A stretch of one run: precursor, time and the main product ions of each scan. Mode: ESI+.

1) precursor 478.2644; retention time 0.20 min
[87.0555,0.03] [111.0447,0.04] [129.0556,0.04] [138.0038,0.03] [155.0701,0.66] [156.0750,0.06] [173.0836,0.18] [217.1094,0.15] [278.1205,0.04] [321.0312,0.03] [389.1855,0.08] [433.2067,1.00] [434.2095,0.25] [478.2646,0.61].

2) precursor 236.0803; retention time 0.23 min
[111.0454,0.06] [155.0702,0.23] [163.0278,0.11] [169.9327,0.09] [173.0808,0.07] [183.9147,0.18] [201.9224,0.30] [203.9385,0.23] [213.9224,1.00] [214.0854,0.11] [214.9264,0.07] [219.9331,0.13] [231.9367,0.19] [236.0802,0.28].

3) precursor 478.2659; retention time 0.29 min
[112.8960,1.00] [114.8946,0.16] [122.9246,0.73] [155.0716,0.05] [196.8796,0.07] [212.8550,0.12] [282.8673,0.04] [298.8402,0.44] [314.8177,0.11] [326.8187,0.05] [328.8345,0.05] [348.8184,0.28] [364.7930,0.25] [422.7488,0.04].

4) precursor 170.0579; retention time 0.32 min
[83.0859,0.04] [85.0289,0.04] [88.9529,0.05] [89.0714,0.16] [96.9222,0.29] [98.0355,0.03] [100.0761,0.04] [112.8959,1.00] [126.0300,0.10] [141.0406,0.19] [142.0450,0.04] [147.0244,0.04] [152.0090,0.03] [170.0575,0.18].

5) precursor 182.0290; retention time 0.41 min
[113.9639,0.45] [116.9663,0.16] [123.0441,0.05] [130.9819,0.20] [131.9742,0.28] [136.0756,0.12] [141.9585,0.07] [144.9974,0.14] [156.9974,0.07] [159.0130,1.00] [159.9690,0.14] [160.0136,0.11] [165.0657,0.14] [172.9521,0.05].

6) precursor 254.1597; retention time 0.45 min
[89.0610,0.07] [103.0757,0.08] [149.0710,0.12] [175.0529,0.05] [175.0890,0.12] [192.0765,0.96] [193.0844,0.13] [193.0996,0.12] [209.1063,1.00] [210.1087,0.09] [219.1125,0.21] [231.0021,0.05] [236.1430,0.17] [237.1269,0.08].

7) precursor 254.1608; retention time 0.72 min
[89.0602,0.04] [103.0758,0.02] [133.0858,0.02] [149.0708,0.10] [175.0504,0.03] [192.0766,1.00] [193.0804,0.13] [193.0971,0.02] [209.1031,0.63] [210.1064,0.08] [213.9222,0.02] [239.1488,0.02].

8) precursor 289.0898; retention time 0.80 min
[84.9608,0.04] [85.0846,0.03] [114.0915,0.36] [155.0714,0.03] [158.1174,0.64] [159.1223,0.05] [165.8227,0.03] [180.8763,0.03] [187.0597,0.10] [207.0316,0.03] [231.0875,0.03] [237.9110,0.04] [265.8974,0.05] [289.0941,1.00].

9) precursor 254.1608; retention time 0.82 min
[89.0601,0.04] [103.0393,0.01] [103.0758,0.02] [133.0859,0.02] [149.0708,0.08] [175.0503,0.03] [192.0766,1.00] [193.0804,0.12] [209.1031,0.65] [210.1063,0.09] [213.9224,0.03] [239.1483,0.02].

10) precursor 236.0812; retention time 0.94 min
[88.0762,1.00] [89.0804,0.05] [149.0708,0.36] [150.0747,0.03] [155.0701,0.06] [163.0276,0.03] [173.0831,0.03] [183.9121,0.04] [201.9226,0.05] [203.9383,0.05] [213.9223,0.24] [219.9331,0.03] [231.9328,0.04] [236.0805,0.08].

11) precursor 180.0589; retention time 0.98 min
[111.9687,0.06] [121.0761,0.10] [124.0506,0.17] [124.0773,0.05] [129.9789,0.04] [139.9838,0.02] [142.0611,0.08] [147.0793,0.02] [149.0708,0.39] [157.9758,0.02] [165.0352,0.05] [174.9849,0.06] [176.9812,0.03] [180.0589,1.00].

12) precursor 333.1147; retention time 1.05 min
[140.0700,0.55] [272.9408,0.04] [281.2087,0.04] [291.8709,0.04] [333.1157,1.00].

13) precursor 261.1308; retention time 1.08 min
[83.0503,0.04] [84.9607,0.04] [86.0971,0.10] [111.0457,0.08] [114.0929,0.08] [129.0559,0.03] [132.1034,0.07] [149.0232,0.09] [155.0702,0.54] [156.0756,0.05] [173.0808,0.14] [217.1089,0.03] [237.9111,0.06] [261.1308,1.00].

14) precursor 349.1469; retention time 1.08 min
[125.1348,0.03] [140.0697,0.12] [148.9588,0.02] [155.0719,0.10] [173.0822,0.03] [217.1099,0.04] [349.1464,1.00].

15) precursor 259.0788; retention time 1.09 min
[83.0506,0.08] [87.0452,0.08] [100.0768,0.06] [111.0456,0.19] [114.0929,0.28] [129.0564,0.05] [132.1033,0.06] [155.0702,1.00] [173.0832,0.16] [187.0597,0.08] [215.0942,0.15] [215.9052,0.05] [237.9119,0.20] [253.8837,0.06].

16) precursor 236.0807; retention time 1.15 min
[88.0762,0.38] [149.0709,0.24] [155.0701,0.38] [163.0275,0.16] [169.9333,0.12] [173.0808,0.12] [183.9119,0.22] [193.0998,0.10] [201.9225,0.31] [203.9381,0.26] [213.9224,1.00] [219.9332,0.12] [231.9330,0.21] [236.0842,0.48].

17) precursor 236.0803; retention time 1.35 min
[89.0609,0.07] [155.0703,0.30] [163.0277,0.13] [169.9347,0.09] [173.0831,0.09] [183.9122,0.19] [201.9226,0.27] [203.9383,0.21] [213.9224,1.00] [214.0889,0.07] [214.9260,0.08] [219.9333,0.17] [231.9325,0.20] [236.0800,0.29].

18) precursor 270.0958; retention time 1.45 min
[84.9608,0.05] [89.0608,0.03] [103.0767,0.06] [108.0694,0.03] [123.0917,0.86] [124.0962,0.03] [149.0728,0.06] [186.2218,0.11] [192.9138,0.08] [210.9234,0.03] [214.0610,0.03] [248.9030,0.05] [266.9151,0.05] [270.0960,1.00].

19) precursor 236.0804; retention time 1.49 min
[89.0601,0.19] [133.0876,0.17] [155.0700,0.26] [163.0277,0.13] [178.0609,0.23] [183.9118,0.21] [193.0056,0.21] [201.9226,0.26] [203.9381,0.26] [213.9223,1.00] [214.0884,0.13] [219.9332,0.16] [231.9331,0.18] [236.0841,0.37].

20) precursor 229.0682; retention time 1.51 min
[84.9601,0.63] [102.9713,0.16] [104.9690,0.09] [111.0818,0.09] [120.9814,0.09] [155.0715,0.11] [192.9109,0.57] [197.0421,1.00] [200.9206,0.36] [203.0248,0.09] [210.9242,0.41] [218.9323,0.32] [221.7592,0.10] [229.0693,0.91].

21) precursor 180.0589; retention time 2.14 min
[91.0234,0.03] [106.0655,0.03] [111.9685,0.03] [122.0842,0.02] [123.0820,0.02] [123.0932,0.03] [147.0806,0.03] [149.0729,0.08] [149.1073,0.17] [165.0354,0.06] [174.9849,0.05] [175.0865,0.16] [176.9805,0.03] [180.0589,1.00].

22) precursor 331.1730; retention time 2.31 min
[123.0937,0.05] [124.0769,0.05] [140.0718,0.04] [181.2081,0.04] [195.9953,0.04] [259.0783,0.34] [299.1097,1.00] [300.1190,0.21] [305.1401,0.05] [308.9028,0.05].

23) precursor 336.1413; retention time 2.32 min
[99.0452,0.33] [101.0609,0.35] [102.0921,0.46] [103.0768,0.41] [123.1182,1.00] [149.0722,0.62] [155.0719,0.39] [161.0698,0.36] [166.0988,0.44] [171.0564,0.46] [183.8385,0.30] [202.1105,0.44] [214.0605,0.81] [320.1666,0.33].

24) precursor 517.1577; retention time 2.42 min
[84.9597,0.01] [159.0330,0.01] [163.0278,0.02] [203.0227,0.02] [229.0383,0.02] [247.0488,0.02] [255.0531,0.01] [273.0642,0.03] [301.0590,1.00] [302.0623,0.14] [303.0633,0.02] [319.0695,0.41] [320.0728,0.06].

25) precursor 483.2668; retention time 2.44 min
[83.0860,0.22] [84.0893,0.01] [101.0963,0.01] [121.0760,0.03] [123.0917,0.02] [124.0758,0.02] [149.0708,0.14] [150.0742,0.01] [167.0814,1.00] [168.0850,0.10] [193.0970,0.03] [249.1594,0.12] [250.1628,0.02] [267.1698,0.01].

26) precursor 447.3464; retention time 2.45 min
[89.0610,0.04] [103.0767,0.04] [123.0930,0.02] [151.0883,0.02] [163.0298,0.03] [182.1904,0.07] [191.0254,0.02] [203.0257,0.03] [229.0418,0.04] [273.0643,0.06] [301.0265,0.05] [301.0589,1.00] [302.0682,0.03] [319.0695,0.41].

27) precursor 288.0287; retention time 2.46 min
[81.0705,0.18] [102.0917,0.24] [114.0915,0.20] [123.1169,0.33] [143.0941,0.13] [145.0501,0.16] [145.0735,0.35] [158.1174,0.42] [173.9973,0.33] [179.0002,0.15] [181.0621,1.00] [192.0079,0.15] [202.1072,0.40] [288.0286,0.81].

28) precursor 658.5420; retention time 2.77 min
[135.9456,0.17] [153.9578,0.16] [175.9765,0.48] [193.9899,0.11] [196.0038,0.07] [205.9870,1.00] [219.0077,0.05] [223.9977,0.17] [236.0375,0.05] [266.0449,0.37] [333.0406,0.05] [351.0526,0.10] [379.0425,0.16] [380.0419,0.12].

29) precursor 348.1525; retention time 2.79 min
[84.9611,0.02] [89.0611,0.02] [157.0833,0.03] [175.0451,0.08] [188.0793,0.20] [189.0854,0.02] [214.0620,0.03] [232.0361,0.01] [232.0690,0.43] [233.0722,0.05] [276.0327,0.01] [294.0399,0.02] [331.1317,0.02] [348.1539,1.00].

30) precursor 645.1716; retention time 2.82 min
[84.9599,0.04] [119.0017,0.07] [137.0119,0.04] [145.0168,0.06] [163.0276,0.70] [164.0309,0.03] [181.0382,0.23] [191.0225,1.00] [192.0258,0.05] [209.0330,0.22] [365.0652,0.96] [366.0685,0.20] [383.0758,0.21] [384.0785,0.04].

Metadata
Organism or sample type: Homo sapiens
Instrument: Q Exactive
Preparation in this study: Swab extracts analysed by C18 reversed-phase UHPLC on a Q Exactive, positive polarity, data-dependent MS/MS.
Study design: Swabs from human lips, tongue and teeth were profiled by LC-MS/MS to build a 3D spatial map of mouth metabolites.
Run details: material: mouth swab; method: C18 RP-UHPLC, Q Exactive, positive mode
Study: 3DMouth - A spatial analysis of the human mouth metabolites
